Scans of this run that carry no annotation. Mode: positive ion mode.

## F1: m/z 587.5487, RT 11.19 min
S [> 30 %]:
587.5447
W [≤ 10 %]:
205.0419 217.0373 323.1643

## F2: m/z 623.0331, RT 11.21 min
S [> 30 %]:
477.9897 540.0045 558.0147 623.0298
M [10–30 %]:
289.9409 331.9545 393.9687 455.9853 475.9940 541.0090

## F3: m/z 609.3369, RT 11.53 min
S [> 30 %]:
609.3376
W [≤ 10 %]:
202.9935 228.0293 285.2813 607.3895

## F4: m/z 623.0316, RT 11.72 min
S [> 30 %]:
415.9699 477.9906 540.0065 558.0141 623.0305
M [10–30 %]:
329.9568 393.9712 413.9775 455.9879 475.9927

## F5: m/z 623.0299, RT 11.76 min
S [> 30 %]:
475.9900 477.9882 540.0113 558.0134 623.0290
M [10–30 %]:
393.9671 413.9745 415.9691 455.9902 541.0137

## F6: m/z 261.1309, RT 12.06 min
S [> 30 %]:
261.1303
W [≤ 10 %]:
154.9680 167.0720 240.0515

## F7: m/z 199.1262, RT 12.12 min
S [> 30 %]:
181.1142
M [10–30 %]:
169.0787 182.1168
W [≤ 10 %]:
97.0770 115.9802 123.0359 138.0631 153.0522 154.0544 169.0407

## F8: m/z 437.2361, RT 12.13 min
S [> 30 %]:
437.2337
W [≤ 10 %]:
107.9665 193.0317 198.9714 251.1164 435.2332

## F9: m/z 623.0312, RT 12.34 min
S [> 30 %]:
477.9875 540.0057 558.0159 623.0315
M [10–30 %]:
393.9713 413.9768 415.9717 455.9875 475.9934
W [≤ 10 %]:
541.0052

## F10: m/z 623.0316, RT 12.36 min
S [> 30 %]:
477.9886 540.0060 623.0305
M [10–30 %]:
331.9541 393.9705 413.9774 415.9730 455.9871 475.9931 558.0167

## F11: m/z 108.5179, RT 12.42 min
S [> 30 %]:
95.9548 97.9528 98.9595 99.9476

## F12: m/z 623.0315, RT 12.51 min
S [> 30 %]:
477.9888 540.0056 558.0165 623.0317
M [10–30 %]:
393.9705 413.9767 415.9718 455.9881 475.9930 541.0095

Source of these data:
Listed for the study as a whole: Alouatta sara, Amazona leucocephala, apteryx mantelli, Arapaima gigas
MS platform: maXis
Extract: methanol, 6x diluted
Method: Kinetex Polar C18, qTOF maXis, positive mode
Project: FB-IIN-GNPS Bile acids animal extracts 88 pos
Repository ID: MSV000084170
